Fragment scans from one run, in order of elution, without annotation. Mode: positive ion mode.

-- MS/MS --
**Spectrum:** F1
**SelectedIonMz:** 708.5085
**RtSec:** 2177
idx,ProductMz,Rel. Int. %
1,439.1985,66
2,495.2363,34
3,495.2580,57
4,551.3335,75
5,607.3648,29
6,607.3865,35
7,607.4107,33
8,663.4438,42
9,663.4647,100
10,708.5173,42

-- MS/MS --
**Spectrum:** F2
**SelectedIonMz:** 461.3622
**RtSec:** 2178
idx,ProductMz,Rel. Int. %
1,57.0696,4
2,91.0586,7
3,107.0845,11
4,119.0874,61
5,120.0891,43
6,135.0791,29
7,149.0238,100
8,311.3053,13
9,416.2292,15

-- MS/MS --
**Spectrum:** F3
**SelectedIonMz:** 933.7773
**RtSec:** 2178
idx,ProductMz,Rel. Int. %
1,599.4681,17
2,599.4968,50
3,599.5242,4
4,617.5047,35
5,879.7022,21
6,879.7368,100
7,879.7714,79
8,897.7974,21
9,933.7760,43

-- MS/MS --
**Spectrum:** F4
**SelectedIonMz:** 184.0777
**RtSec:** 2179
idx,ProductMz,Rel. Int. %
1,84.0798,28
2,84.0869,85
3,96.0750,91
4,116.0550,100
5,138.0976,73

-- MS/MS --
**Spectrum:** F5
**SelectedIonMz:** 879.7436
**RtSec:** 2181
idx,ProductMz,Rel. Int. %
1,599.4678,100
2,601.5134,43

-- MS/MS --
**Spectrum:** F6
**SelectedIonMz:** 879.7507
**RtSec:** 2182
idx,ProductMz,Rel. Int. %
1,109.1085,2
2,597.4670,1
3,597.4946,4
4,599.4867,4
5,599.5023,9
6,879.7416,100

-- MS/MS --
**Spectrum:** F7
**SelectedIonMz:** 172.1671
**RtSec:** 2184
idx,ProductMz,Rel. Int. %
1,55.0552,48
2,56.0592,41
3,70.0670,14
4,98.0654,21
5,126.1225,19
6,128.0614,98
7,142.0627,100
8,154.0638,54
9,156.0836,54
10,157.0924,75

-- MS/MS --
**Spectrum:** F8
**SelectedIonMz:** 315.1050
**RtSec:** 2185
idx,ProductMz,Rel. Int. %
1,80.9500,100

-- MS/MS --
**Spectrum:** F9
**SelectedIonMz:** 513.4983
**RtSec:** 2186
idx,ProductMz,Rel. Int. %
1,80.9467,6
2,196.8629,13
3,256.2626,30
4,257.2545,5
5,257.2706,20
6,283.2594,5
7,284.2697,55
8,327.1846,17
9,513.5000,100

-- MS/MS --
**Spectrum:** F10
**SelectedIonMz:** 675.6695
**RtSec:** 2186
idx,ProductMz,Rel. Int. %
1,57.0719,3
2,83.0864,7
3,125.1321,2
4,321.3046,32
5,321.3235,13
6,338.3369,100
7,629.5427,14

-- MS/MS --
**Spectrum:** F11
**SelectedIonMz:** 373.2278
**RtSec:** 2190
idx,ProductMz,Rel. Int. %
1,75.0482,5
2,267.9986,42
3,269.0021,85
4,357.0600,81
5,373.2292,100

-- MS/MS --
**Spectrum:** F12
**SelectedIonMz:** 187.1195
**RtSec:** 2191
idx,ProductMz,Rel. Int. %
1,59.9349,82
2,60.9415,44
3,75.9309,4
4,100.9572,100
5,101.9676,19
6,116.9467,20
7,143.0804,11

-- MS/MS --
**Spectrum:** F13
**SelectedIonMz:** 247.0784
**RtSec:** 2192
idx,ProductMz,Rel. Int. %
1,124.0855,100
2,148.0801,13
3,148.0918,8
4,165.1131,2
5,229.2373,5

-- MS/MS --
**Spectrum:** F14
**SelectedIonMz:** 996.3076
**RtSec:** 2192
idx,ProductMz,Rel. Int. %
1,266.9998,24
2,281.0494,46
3,341.0117,49
4,355.0684,100
5,371.1046,64
6,429.1007,51
7,445.1143,48
8,503.1273,12
9,519.1373,12
10,996.2962,53

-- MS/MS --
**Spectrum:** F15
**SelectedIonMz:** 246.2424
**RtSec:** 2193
idx,ProductMz,Rel. Int. %
1,84.0795,27
2,88.0738,24
3,106.0901,9
4,128.0662,43
5,129.0698,15
6,173.0532,6
7,184.2020,12
8,201.0436,30
9,228.1228,90
10,228.2296,100

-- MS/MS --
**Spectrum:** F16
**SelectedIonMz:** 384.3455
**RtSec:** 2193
idx,ProductMz,Rel. Int. %
1,55.0588,13
2,69.0716,12
3,95.0892,14
4,97.0674,14
5,140.9021,10
6,226.2282,17
7,268.2652,14
8,303.3023,40
9,321.3099,57
10,338.3422,100

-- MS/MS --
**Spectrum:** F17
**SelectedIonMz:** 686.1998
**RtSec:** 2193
idx,ProductMz,Rel. Int. %
1,147.0652,38
2,281.0548,30
3,341.0132,38
4,343.0165,45
5,355.0684,23
6,357.0639,37
7,401.9973,23
8,402.9805,41
9,430.0749,35
10,686.2014,100

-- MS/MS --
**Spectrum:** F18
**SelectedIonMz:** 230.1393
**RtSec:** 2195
idx,ProductMz,Rel. Int. %
1,68.0577,10
2,80.0529,6
3,97.0312,15
4,98.0598,6
5,122.0530,7
6,148.0895,23
7,167.0755,4
8,194.0762,9
9,213.0825,14
10,230.1417,100

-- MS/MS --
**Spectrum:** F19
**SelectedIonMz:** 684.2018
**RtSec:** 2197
idx,ProductMz,Rel. Int. %
1,73.0486,15
2,147.0675,13
3,207.0308,30
4,221.0787,36
5,266.9925,19
6,281.0545,37
7,341.0160,100
8,355.0716,51
9,400.9861,23
10,429.0886,96

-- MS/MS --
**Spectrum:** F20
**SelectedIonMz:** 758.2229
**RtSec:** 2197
idx,ProductMz,Rel. Int. %
1,221.0839,25
2,281.0504,100
3,326.9827,16
4,341.0204,43
5,355.0673,33
6,400.9828,14
7,415.0285,19
8,429.0886,34
9,503.1167,21
10,758.2191,66

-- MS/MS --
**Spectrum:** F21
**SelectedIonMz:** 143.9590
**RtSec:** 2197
idx,ProductMz,Rel. Int. %
1,51.0269,19
2,57.9381,100
3,58.9448,32
4,77.0417,37
5,98.9637,67
6,102.0489,27
7,102.9304,21
8,115.0558,71
9,117.0602,51
10,142.0677,20

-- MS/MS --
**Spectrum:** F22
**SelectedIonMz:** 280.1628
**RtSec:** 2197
idx,ProductMz,Rel. Int. %
1,77.0399,9
2,93.0349,8
3,121.0261,9
4,128.0600,7
5,149.0225,100
6,150.0261,84
7,172.0361,12
8,174.0501,14
9,201.0507,44
10,202.0516,95

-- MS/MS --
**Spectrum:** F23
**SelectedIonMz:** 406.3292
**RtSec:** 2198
idx,ProductMz,Rel. Int. %
1,149.0257,3
2,360.3160,46
3,360.3396,19
4,406.3334,100

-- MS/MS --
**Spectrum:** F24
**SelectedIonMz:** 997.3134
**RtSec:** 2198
idx,ProductMz,Rel. Int. %
1,341.0208,80
2,355.0735,100
3,356.0686,46
4,371.0912,45
5,371.1130,21
6,372.1049,47
7,429.0880,55
8,445.1181,33
9,446.1042,20
10,997.3024,79

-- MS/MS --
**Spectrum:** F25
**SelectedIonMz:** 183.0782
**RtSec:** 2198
idx,ProductMz,Rel. Int. %
1,72.9407,23
2,80.9762,18
3,97.9731,9
4,98.9843,45
5,115.0533,100
6,121.0781,15
7,140.0405,16
8,142.0652,16
9,168.0794,12

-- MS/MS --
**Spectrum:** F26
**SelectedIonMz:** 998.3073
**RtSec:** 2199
idx,ProductMz,Rel. Int. %
1,341.0131,37
2,355.0598,19
3,355.0779,50
4,371.0902,21
5,371.1111,24
6,372.1028,35
7,373.1034,47
8,445.1236,33
9,447.1216,25
10,998.3206,100

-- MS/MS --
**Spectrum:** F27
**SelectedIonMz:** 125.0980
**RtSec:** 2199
idx,ProductMz,Rel. Int. %
1,57.9371,100
2,83.0600,3
3,83.9396,30
4,84.0455,8
5,98.9606,15
6,111.9461,3

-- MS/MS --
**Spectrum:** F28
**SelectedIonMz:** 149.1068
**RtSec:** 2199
idx,ProductMz,Rel. Int. %
1,50.0210,4
2,51.0270,9
3,57.9398,16
4,65.0410,100
5,77.0398,13
6,93.0315,8
7,93.0380,22
8,121.0283,32
9,121.0383,14
10,149.1094,15

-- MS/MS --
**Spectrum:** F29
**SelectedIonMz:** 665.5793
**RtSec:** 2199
idx,ProductMz,Rel. Int. %
1,138.0652,100

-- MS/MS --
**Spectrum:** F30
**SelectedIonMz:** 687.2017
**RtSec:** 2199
idx,ProductMz,Rel. Int. %
1,73.0475,3
2,73.0536,6
3,207.0334,10
4,344.0144,6
5,432.0652,7
6,687.2071,100

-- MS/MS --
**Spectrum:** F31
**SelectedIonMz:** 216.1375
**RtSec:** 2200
idx,ProductMz,Rel. Int. %
1,55.0620,5
2,70.0688,15
3,84.0843,7
4,86.0979,25
5,86.1027,7
6,92.0538,11
7,126.0942,39
8,128.1055,17
9,170.1145,10
10,198.1132,100

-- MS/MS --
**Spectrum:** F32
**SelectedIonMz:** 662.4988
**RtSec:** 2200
idx,ProductMz,Rel. Int. %
1,136.0621,30
2,662.5014,100

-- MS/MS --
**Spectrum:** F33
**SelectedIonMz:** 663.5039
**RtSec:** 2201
idx,ProductMz,Rel. Int. %
1,136.0623,23
2,383.1483,7
3,439.2096,18
4,495.2647,39
5,495.2834,13
6,551.3152,17
7,607.3679,11
8,607.3801,6
9,607.4062,4
10,663.5068,100

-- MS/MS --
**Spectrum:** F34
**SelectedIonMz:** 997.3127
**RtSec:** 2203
idx,ProductMz,Rel. Int. %
1,267.0017,28
2,267.9932,21
3,281.0546,37
4,341.0189,43
5,355.0639,63
6,356.0732,50
7,371.0952,100
8,430.0905,34
9,445.1271,38
10,997.3190,89

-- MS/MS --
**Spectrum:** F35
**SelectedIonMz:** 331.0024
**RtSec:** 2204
idx,ProductMz,Rel. Int. %
1,98.9851,100

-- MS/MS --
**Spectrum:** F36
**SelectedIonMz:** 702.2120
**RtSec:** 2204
idx,ProductMz,Rel. Int. %
1,73.0514,11
2,223.0601,36
3,266.9991,49
4,281.0484,69
5,341.0251,78
6,355.0703,100
7,355.1009,24
8,371.1070,78
9,429.0918,72
10,445.1128,15

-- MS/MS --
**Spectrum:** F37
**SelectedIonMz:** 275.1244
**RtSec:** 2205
idx,ProductMz,Rel. Int. %
1,57.0739,6
2,70.0655,7
3,78.0397,4
4,88.0790,32
5,106.0874,35
6,201.0435,70
7,202.0520,100
8,256.2646,7
9,257.2596,7
10,257.2777,7

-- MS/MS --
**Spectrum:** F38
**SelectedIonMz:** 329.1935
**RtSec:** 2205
idx,ProductMz,Rel. Int. %
1,80.9746,21
2,98.9870,100
3,174.9904,11
4,229.1080,10
5,329.1905,37

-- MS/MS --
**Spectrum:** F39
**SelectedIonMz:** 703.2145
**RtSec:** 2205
idx,ProductMz,Rel. Int. %
1,266.9973,35
2,267.9919,40
3,281.0439,23
4,341.0194,22
5,342.0286,25
6,355.0774,23
7,356.0700,100
8,429.0933,19
9,430.0960,41
10,446.1224,32

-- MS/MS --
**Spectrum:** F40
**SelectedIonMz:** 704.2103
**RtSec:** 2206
idx,ProductMz,Rel. Int. %
1,281.0474,51
2,283.0477,45
3,341.0067,72
4,342.0131,39
5,343.0231,35
6,357.0627,58
7,373.1088,100
8,430.0978,78
9,431.0913,29
10,447.1273,32

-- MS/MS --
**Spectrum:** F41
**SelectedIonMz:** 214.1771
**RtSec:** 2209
idx,ProductMz,Rel. Int. %
1,57.0744,3
2,67.0549,4
3,146.0772,22
4,169.0666,18
5,195.0693,19
6,197.0933,100

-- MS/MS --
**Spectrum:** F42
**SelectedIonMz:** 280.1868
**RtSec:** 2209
idx,ProductMz,Rel. Int. %
1,78.0515,7
2,94.0395,7
3,121.0269,7
4,128.0703,8
5,149.0230,83
6,150.0268,100
7,172.0358,11
8,174.0463,7
9,201.0449,21
10,202.0509,61

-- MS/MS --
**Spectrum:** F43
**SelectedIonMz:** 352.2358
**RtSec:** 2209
idx,ProductMz,Rel. Int. %
1,74.1024,6
2,173.0752,30
3,279.0859,19
4,279.1043,100
5,282.1612,38

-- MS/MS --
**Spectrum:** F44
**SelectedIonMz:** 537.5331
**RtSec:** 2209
idx,ProductMz,Rel. Int. %
1,147.0640,26
2,281.0550,76
3,281.2954,12
4,282.0501,100
5,282.2807,15
6,326.9613,16
7,327.9667,28
8,342.0329,17
9,416.0338,58
10,504.1190,23

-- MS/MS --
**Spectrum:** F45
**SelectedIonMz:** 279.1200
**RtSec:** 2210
idx,ProductMz,Rel. Int. %
1,57.0749,3
2,65.0409,4
3,77.0394,5
4,93.0352,4
5,121.0304,9
6,149.0235,100
7,171.0350,4
8,173.0500,6
9,183.0373,4
10,201.0466,48

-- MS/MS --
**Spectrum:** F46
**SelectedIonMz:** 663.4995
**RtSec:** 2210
idx,ProductMz,Rel. Int. %
1,136.0609,74
2,327.0796,78
3,383.1351,15
4,439.2006,96
5,495.2259,17
6,495.2528,54
7,495.2821,54
8,551.3215,95
9,551.3663,36
10,607.4095,100

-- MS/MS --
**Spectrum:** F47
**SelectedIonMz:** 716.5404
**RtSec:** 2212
idx,ProductMz,Rel. Int. %
1,153.0888,11
2,171.1063,8
3,227.1276,4
4,415.2188,46
5,415.2346,48
6,511.3991,10
7,716.5302,100

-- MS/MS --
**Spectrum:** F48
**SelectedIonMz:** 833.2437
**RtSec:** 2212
idx,ProductMz,Rel. Int. %
1,207.0262,21
2,268.0012,8
3,281.0489,73
4,281.0557,100
5,355.0658,73
6,355.0819,42
7,356.0473,36
8,356.0846,18

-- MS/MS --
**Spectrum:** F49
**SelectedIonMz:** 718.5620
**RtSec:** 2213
idx,ProductMz,Rel. Int. %
1,683.4880,11
2,701.3986,11
3,718.5599,100

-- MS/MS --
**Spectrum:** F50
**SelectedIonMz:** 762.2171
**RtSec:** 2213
idx,ProductMz,Rel. Int. %
1,281.0493,37
2,283.0601,87
3,507.1200,100

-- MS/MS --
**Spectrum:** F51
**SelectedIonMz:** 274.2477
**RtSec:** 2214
idx,ProductMz,Rel. Int. %
1,57.0742,5
2,77.0410,8
3,88.0786,7
4,102.0923,5
5,154.0776,6
6,171.0320,8
7,173.0507,12
8,201.0462,100
9,230.2507,5
10,256.2663,30

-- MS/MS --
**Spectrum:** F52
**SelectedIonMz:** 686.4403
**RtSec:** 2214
idx,ProductMz,Rel. Int. %
1,147.0596,17
2,207.0263,17
3,341.0164,34
4,342.0151,25
5,343.0267,31
6,355.0612,19
7,357.0782,33
8,400.9868,17
9,431.0885,57
10,686.4332,100

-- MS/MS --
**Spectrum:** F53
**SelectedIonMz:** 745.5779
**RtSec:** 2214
idx,ProductMz,Rel. Int. %
1,311.3055,3
2,685.4595,15
3,745.5777,100

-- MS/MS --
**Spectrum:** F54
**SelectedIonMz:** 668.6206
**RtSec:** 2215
idx,ProductMz,Rel. Int. %
1,83.0883,3
2,283.2688,31
3,311.2942,47
4,668.6140,100

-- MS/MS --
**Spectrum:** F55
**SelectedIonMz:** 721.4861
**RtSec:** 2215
idx,ProductMz,Rel. Int. %
1,419.2818,7
2,437.2289,5
3,721.4959,100

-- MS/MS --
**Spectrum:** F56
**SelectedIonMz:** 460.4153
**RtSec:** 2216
idx,ProductMz,Rel. Int. %
1,91.0593,10
2,107.0866,24
3,119.0847,100
4,121.0960,15
5,129.0569,8
6,135.0815,49
7,281.1384,27
8,295.1222,8
9,415.2027,49
10,415.2260,51

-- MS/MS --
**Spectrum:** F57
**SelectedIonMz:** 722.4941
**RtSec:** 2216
idx,ProductMz,Rel. Int. %
1,309.2869,2
2,663.4607,9
3,705.4824,6
4,722.4893,100

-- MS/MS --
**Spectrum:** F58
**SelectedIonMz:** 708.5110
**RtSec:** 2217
idx,ProductMz,Rel. Int. %
1,327.0818,7
2,383.1414,14
3,439.2082,27
4,493.6782,2
5,495.2684,70
6,551.3313,49
7,607.3815,42
8,607.4067,24
9,663.4539,100
10,708.5167,39

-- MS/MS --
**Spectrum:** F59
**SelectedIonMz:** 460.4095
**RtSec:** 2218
idx,ProductMz,Rel. Int. %
1,107.0826,26
2,119.0852,100
3,129.0530,3
4,133.0629,6
5,135.0791,31
6,281.1348,12
7,415.2099,77

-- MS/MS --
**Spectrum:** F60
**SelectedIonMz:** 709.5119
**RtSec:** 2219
idx,ProductMz,Rel. Int. %
1,383.1464,6
2,439.1992,12
3,440.2054,15
4,495.2692,19
5,496.2639,51
6,551.3209,10
7,552.3348,32
8,608.3955,45
9,664.4509,100
10,709.5130,53

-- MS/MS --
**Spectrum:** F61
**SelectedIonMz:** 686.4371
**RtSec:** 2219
idx,ProductMz,Rel. Int. %
1,209.0204,4
2,223.0881,6
3,268.9997,4
4,341.0102,4
5,355.0825,7
6,357.0562,3
7,429.0923,8
8,430.0927,6
9,431.0921,15
10,686.4396,100

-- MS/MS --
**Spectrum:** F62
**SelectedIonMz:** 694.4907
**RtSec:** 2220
idx,ProductMz,Rel. Int. %
1,309.2719,18
2,309.2980,27
3,311.2869,13
4,311.3098,18
5,495.2417,23
6,495.2683,34
7,551.3450,12
8,607.3812,100
9,663.4526,39
10,663.4998,26

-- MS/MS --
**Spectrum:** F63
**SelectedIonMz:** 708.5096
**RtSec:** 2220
idx,ProductMz,Rel. Int. %
1,327.0815,4
2,383.1432,12
3,439.2037,28
4,495.2656,60
5,551.3273,48
6,607.3859,55
7,663.4464,100
8,708.4993,48

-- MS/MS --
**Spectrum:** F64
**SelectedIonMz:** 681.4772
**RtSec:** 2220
idx,ProductMz,Rel. Int. %
1,383.1291,19
2,440.2136,14
3,495.2688,34
4,496.2677,69
5,552.3133,42
6,552.3372,77
7,608.3754,100
8,663.6377,18
9,664.4377,69
10,664.4744,76

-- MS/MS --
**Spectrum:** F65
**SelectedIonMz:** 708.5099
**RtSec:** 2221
idx,ProductMz,Rel. Int. %
1,327.0795,5
2,383.1438,12
3,439.2063,34
4,495.2668,81
5,551.3331,43
6,607.3904,60
7,663.4475,100
8,708.5139,59

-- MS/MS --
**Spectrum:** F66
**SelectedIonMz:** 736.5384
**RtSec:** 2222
idx,ProductMz,Rel. Int. %
1,72.0797,9
2,74.0983,54
3,439.2029,11
4,495.2351,37
5,607.3678,52
6,607.3949,13
7,663.4651,100
8,736.5323,97

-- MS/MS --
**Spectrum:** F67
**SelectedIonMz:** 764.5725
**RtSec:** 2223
idx,ProductMz,Rel. Int. %
1,72.0797,5
2,101.0713,13
3,102.1296,100
4,432.7041,6
5,495.2273,9
6,495.2717,37
7,550.6044,7
8,607.3896,7
9,663.4471,41
10,764.5792,91

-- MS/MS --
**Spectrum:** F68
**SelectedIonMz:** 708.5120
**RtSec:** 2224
idx,ProductMz,Rel. Int. %
1,327.0805,8
2,363.1686,2
3,383.1251,3
4,383.1435,9
5,439.2018,35
6,495.2679,76
7,551.3242,44
8,607.3892,69
9,663.4543,100
10,708.5089,62

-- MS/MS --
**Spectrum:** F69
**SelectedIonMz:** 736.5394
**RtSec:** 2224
idx,ProductMz,Rel. Int. %
1,74.0975,7
2,74.1012,30
3,495.2404,69
4,663.4545,100

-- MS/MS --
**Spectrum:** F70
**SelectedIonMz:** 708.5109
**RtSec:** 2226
idx,ProductMz,Rel. Int. %
1,327.0721,6
2,383.1445,15
3,439.2020,32
4,495.2660,75
5,551.3292,56
6,605.4377,2
7,607.3887,58
8,663.4519,100
9,708.5073,50

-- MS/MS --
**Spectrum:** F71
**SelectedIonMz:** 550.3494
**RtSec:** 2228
idx,ProductMz,Rel. Int. %
1,136.0619,17
2,227.1948,54
3,281.0397,34
4,393.1652,60
5,393.1808,14
6,449.2245,95
7,505.2580,8
8,505.3096,100

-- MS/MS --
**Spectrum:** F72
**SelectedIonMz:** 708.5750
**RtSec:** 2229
idx,ProductMz,Rel. Int. %
1,327.0752,7
2,383.1399,14
3,439.1990,31
4,495.2658,71
5,551.3280,54
6,607.3905,63
7,663.4515,100

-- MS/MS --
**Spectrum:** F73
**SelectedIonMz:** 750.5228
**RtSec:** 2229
idx,ProductMz,Rel. Int. %
1,383.1613,19
2,439.2041,25
3,495.2508,16
4,552.3173,11
5,607.3903,64
6,663.4262,13
7,663.4705,70
8,663.4938,13
9,709.3731,19
10,750.5272,100

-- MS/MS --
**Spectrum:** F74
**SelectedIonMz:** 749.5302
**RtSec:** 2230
idx,ProductMz,Rel. Int. %
1,86.1002,8
2,87.0594,4
3,664.5016,12
4,749.5371,100

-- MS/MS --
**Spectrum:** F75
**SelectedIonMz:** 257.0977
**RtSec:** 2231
idx,ProductMz,Rel. Int. %
1,80.9495,100
2,138.0886,26

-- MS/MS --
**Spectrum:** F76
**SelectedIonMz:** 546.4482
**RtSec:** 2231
idx,ProductMz,Rel. Int. %
1,71.0846,5
2,132.0985,7
3,133.0858,13
4,223.8836,26
5,350.3468,100
6,500.4630,26
7,529.3690,67

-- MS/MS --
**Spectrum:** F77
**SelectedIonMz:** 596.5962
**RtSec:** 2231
idx,ProductMz,Rel. Int. %
1,95.0907,1
2,254.8212,1
3,283.2613,5
4,311.2990,16
5,312.3260,23
6,330.3286,5
7,340.3596,4
8,596.5923,100

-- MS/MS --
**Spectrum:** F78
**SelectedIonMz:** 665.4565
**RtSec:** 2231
idx,ProductMz,Rel. Int. %
1,384.1476,18
2,440.2049,13
3,441.1979,16
4,496.2704,28
5,497.2664,51
6,552.3229,13
7,553.3131,9
8,553.3374,26
9,609.4002,74
10,665.4617,100

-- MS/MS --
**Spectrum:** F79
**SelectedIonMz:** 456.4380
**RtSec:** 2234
idx,ProductMz,Rel. Int. %
1,227.1967,43
2,256.2614,28
3,456.4411,100

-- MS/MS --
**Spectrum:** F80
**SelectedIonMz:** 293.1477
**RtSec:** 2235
idx,ProductMz,Rel. Int. %
1,65.0375,4
2,65.0432,6
3,91.0563,100
4,149.0267,15
5,183.0372,14
6,201.0474,25

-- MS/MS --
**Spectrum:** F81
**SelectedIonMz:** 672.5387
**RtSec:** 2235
idx,ProductMz,Rel. Int. %
1,80.9449,3
2,177.1107,15
3,399.2793,7
4,413.2828,7
5,427.3013,100
6,483.3568,32
7,509.4406,98
8,509.4659,52
9,672.5334,39

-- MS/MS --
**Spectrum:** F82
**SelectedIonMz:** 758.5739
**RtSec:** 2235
idx,ProductMz,Rel. Int. %
1,207.0345,12
2,221.0919,13
3,281.0481,100
4,295.1090,20
5,341.0174,50
6,355.0671,34
7,415.0531,27
8,429.0880,54
9,503.1011,99
10,615.4957,14

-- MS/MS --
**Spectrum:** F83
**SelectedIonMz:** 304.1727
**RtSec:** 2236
idx,ProductMz,Rel. Int. %
1,58.0673,21
2,65.0415,7
3,91.0537,87
4,212.2374,100

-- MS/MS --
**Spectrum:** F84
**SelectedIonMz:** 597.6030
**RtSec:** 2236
idx,ProductMz,Rel. Int. %
1,283.2713,61
2,284.2716,17
3,312.3012,18
4,312.3208,100
5,313.3084,9
6,313.3311,73
7,313.3484,27
8,341.3721,19

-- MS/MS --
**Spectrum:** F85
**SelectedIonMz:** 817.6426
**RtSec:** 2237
idx,ProductMz,Rel. Int. %
1,256.8221,17
2,281.0936,14
3,817.6365,100

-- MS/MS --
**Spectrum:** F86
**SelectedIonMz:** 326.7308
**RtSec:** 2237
idx,ProductMz,Rel. Int. %
1,77.0368,3
2,98.9859,100
3,152.0654,17
4,215.0200,10
5,215.0370,10
6,233.0371,21

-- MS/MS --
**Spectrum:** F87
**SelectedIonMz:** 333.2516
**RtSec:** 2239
idx,ProductMz,Rel. Int. %
1,91.0545,14
2,240.2739,23
3,241.2560,47
4,273.2284,100

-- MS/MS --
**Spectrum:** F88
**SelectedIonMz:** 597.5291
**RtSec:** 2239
idx,ProductMz,Rel. Int. %
1,284.2703,23
2,311.3068,6
3,312.2958,23
4,312.3202,18
5,312.3410,15
6,313.3265,38
7,597.5215,100

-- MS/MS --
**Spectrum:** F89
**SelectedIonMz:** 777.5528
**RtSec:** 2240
idx,ProductMz,Rel. Int. %
1,777.4617,9
2,777.5215,21
3,777.5640,100
4,777.5977,13
5,777.6165,4

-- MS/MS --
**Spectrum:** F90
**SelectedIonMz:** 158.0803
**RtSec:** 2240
idx,ProductMz,Rel. Int. %
1,70.0678,18
2,91.0552,68
3,115.0561,100
4,142.0615,13
5,142.0701,49
6,143.0716,20
7,143.0805,13
8,156.0823,21

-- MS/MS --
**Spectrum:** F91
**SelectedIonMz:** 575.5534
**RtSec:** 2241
idx,ProductMz,Rel. Int. %
1,80.9487,9
2,95.0871,3
3,97.1062,13
4,265.2511,53
5,282.2727,100
6,294.2780,28
7,321.3264,23
8,558.5104,31
9,575.5600,68

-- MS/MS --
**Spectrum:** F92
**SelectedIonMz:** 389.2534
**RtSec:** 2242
idx,ProductMz,Rel. Int. %
1,73.0466,6
2,73.0516,34
3,251.9684,23
4,251.9767,9
5,266.9977,34
6,267.9992,96
7,282.0569,15
8,356.0497,22
9,356.0711,100
10,372.0861,17

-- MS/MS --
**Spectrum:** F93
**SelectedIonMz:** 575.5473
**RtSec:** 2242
idx,ProductMz,Rel. Int. %
1,55.0562,7
2,174.0095,24
3,282.2580,100
4,282.2892,46
5,294.2852,31

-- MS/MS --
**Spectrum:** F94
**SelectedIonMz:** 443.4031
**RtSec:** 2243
idx,ProductMz,Rel. Int. %
1,425.3954,100

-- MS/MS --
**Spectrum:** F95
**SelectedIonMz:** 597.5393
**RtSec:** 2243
idx,ProductMz,Rel. Int. %
1,284.2653,5
2,311.2918,95
3,312.2943,93
4,312.3349,78
5,313.3328,100
6,340.3608,23
7,341.3639,11
8,595.7015,7

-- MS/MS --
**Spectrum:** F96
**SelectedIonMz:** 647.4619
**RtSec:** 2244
idx,ProductMz,Rel. Int. %
1,188.0253,100

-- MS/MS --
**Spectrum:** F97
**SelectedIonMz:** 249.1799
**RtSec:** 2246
idx,ProductMz,Rel. Int. %
1,57.0713,12
2,118.0728,34
3,124.0796,53
4,138.1008,74
5,148.0857,19
6,161.0965,100
7,178.0830,63
8,213.1324,36
9,231.1341,96

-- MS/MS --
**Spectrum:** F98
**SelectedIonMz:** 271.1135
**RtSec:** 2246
idx,ProductMz,Rel. Int. %
1,55.0562,18
2,69.0679,21
3,70.0643,42
4,81.0758,22
5,101.0605,100
6,197.1355,70

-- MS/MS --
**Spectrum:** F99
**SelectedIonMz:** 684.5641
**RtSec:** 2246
idx,ProductMz,Rel. Int. %
1,207.0289,12
2,221.0816,19
3,281.0455,18
4,341.0117,45
5,341.0295,16
6,355.0742,19
7,400.9855,18
8,429.0857,68
9,667.5214,15
10,684.5674,100

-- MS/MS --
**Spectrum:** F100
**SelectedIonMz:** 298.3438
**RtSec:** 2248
idx,ProductMz,Rel. Int. %
1,67.0561,4
2,72.0852,13
3,87.0400,21
4,89.0639,10
5,136.0652,24
6,148.1133,6
7,249.9835,100
8,266.0240,33
9,282.0594,42

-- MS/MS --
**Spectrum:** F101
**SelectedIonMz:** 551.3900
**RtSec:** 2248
idx,ProductMz,Rel. Int. %
1,196.8623,22
2,221.1203,23
3,237.1165,27
4,251.1317,31
5,350.2338,30
6,350.2489,22
7,379.2431,100
8,395.2279,43
9,395.2401,24
10,505.3738,89

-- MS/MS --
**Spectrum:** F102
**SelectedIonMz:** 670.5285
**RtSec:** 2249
idx,ProductMz,Rel. Int. %
1,256.8275,19
2,283.2613,26
3,397.2928,100
4,411.2971,23
5,425.3162,36
6,425.3431,48
7,523.4856,53
8,625.5643,19
9,653.4499,69
10,670.5363,85

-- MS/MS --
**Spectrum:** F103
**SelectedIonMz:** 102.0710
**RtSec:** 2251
idx,ProductMz,Rel. Int. %
1,58.0670,100
2,72.0786,6
3,72.0851,3
4,74.0969,12

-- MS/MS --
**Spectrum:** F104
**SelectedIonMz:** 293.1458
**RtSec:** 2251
idx,ProductMz,Rel. Int. %
1,65.0381,10
2,65.0501,2
3,91.0557,100
4,94.0661,2
5,149.0255,22
6,201.0453,16
7,215.0589,4

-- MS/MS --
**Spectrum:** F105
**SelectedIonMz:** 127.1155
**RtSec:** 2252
idx,ProductMz,Rel. Int. %
1,53.0388,17
2,54.0381,14
3,55.0185,3
4,57.9374,74
5,59.9324,100
6,69.0357,8
7,95.0651,5

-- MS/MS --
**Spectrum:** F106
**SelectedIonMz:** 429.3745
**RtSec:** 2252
idx,ProductMz,Rel. Int. %
1,223.2081,4
2,303.3072,8
3,321.3038,13
4,321.3179,4
5,321.3404,5
6,338.3413,100
7,371.1642,10
8,384.3297,3
9,393.3494,10
10,429.3724,41

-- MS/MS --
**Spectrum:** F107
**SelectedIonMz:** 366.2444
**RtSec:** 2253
idx,ProductMz,Rel. Int. %
1,149.0233,5
2,201.0426,13
3,205.0475,19
4,284.2951,100
5,366.2447,17

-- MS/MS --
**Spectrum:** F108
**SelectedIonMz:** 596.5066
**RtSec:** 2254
idx,ProductMz,Rel. Int. %
1,89.0657,7
2,133.0844,11
3,283.2542,8
4,311.2946,75
5,312.3260,100
6,330.3389,7
7,340.3641,24
8,579.4641,13
9,579.4942,17
10,596.5073,34

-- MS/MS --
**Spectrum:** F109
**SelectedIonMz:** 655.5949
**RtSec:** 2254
idx,ProductMz,Rel. Int. %
1,100.0744,7
2,282.2767,16
3,283.2648,7
4,338.3091,11
5,356.3180,14
6,399.3504,51
7,399.3797,7
8,637.5397,13
9,637.5846,100
10,637.6160,9

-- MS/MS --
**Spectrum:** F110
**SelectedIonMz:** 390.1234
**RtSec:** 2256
idx,ProductMz,Rel. Int. %
1,73.0462,21
2,250.9630,16
3,250.9769,3
4,252.9615,15
5,267.0149,34
6,268.9918,47
7,269.0015,19
8,357.0657,100
9,373.1109,4

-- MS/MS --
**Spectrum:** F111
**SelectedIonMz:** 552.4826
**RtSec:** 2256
idx,ProductMz,Rel. Int. %
1,73.0522,15
2,89.0627,16
3,133.0839,20
4,177.1193,19
5,281.0508,18
6,283.1741,27
7,355.0678,55
8,535.4417,25
9,535.4671,100
10,552.4836,47

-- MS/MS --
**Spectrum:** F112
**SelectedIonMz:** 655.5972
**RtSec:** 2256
idx,ProductMz,Rel. Int. %
1,100.0756,9
2,282.2781,12
3,283.2572,4
4,338.2965,3
5,356.3006,4
6,356.3271,3
7,399.3536,42
8,594.5462,10
9,637.5820,100
10,655.5942,44

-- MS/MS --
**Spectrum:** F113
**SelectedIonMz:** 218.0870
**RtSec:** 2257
idx,ProductMz,Rel. Int. %
1,55.0575,3
2,67.0567,3
3,70.0664,8
4,83.0497,3
5,84.0830,26
6,128.1064,9
7,152.1056,8
8,156.0979,19
9,182.1134,4
10,200.1291,100

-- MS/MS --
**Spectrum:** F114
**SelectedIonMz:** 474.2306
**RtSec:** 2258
idx,ProductMz,Rel. Int. %
1,294.1220,2
2,322.1180,3
3,323.1273,11
4,336.1280,2
5,338.1030,2
6,339.1256,6
7,340.1258,11
8,352.1440,2
9,354.1503,2
10,474.2310,100

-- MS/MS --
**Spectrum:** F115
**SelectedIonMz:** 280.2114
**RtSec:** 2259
idx,ProductMz,Rel. Int. %
1,65.0381,8
2,122.0303,10
3,149.0232,94
4,150.0260,100
5,154.0744,7
6,171.0337,8
7,174.0524,12
8,183.0334,8
9,201.0458,54
10,202.0490,98

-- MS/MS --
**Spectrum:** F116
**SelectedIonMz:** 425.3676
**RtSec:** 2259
idx,ProductMz,Rel. Int. %
1,67.0538,7
2,365.1947,100

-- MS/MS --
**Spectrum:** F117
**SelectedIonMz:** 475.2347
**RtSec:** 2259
idx,ProductMz,Rel. Int. %
1,134.0985,5
2,307.1080,6
3,313.0873,6
4,339.1255,9
5,339.1879,6
6,341.1296,16
7,355.1495,39
8,356.1288,5
9,363.1475,6
10,475.2352,100

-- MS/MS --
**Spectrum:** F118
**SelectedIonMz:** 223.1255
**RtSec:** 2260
idx,ProductMz,Rel. Int. %
1,73.0321,4
2,73.0474,6
3,75.0267,6
4,91.0519,3
5,118.9962,8
6,149.0164,13
7,149.0251,23
8,191.0038,100
9,207.0318,99
10,208.1026,15

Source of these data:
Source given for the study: vinegar
Instrument: Agilent 5977B,  TripleTOF5600
Material: commercial vinegar
Study: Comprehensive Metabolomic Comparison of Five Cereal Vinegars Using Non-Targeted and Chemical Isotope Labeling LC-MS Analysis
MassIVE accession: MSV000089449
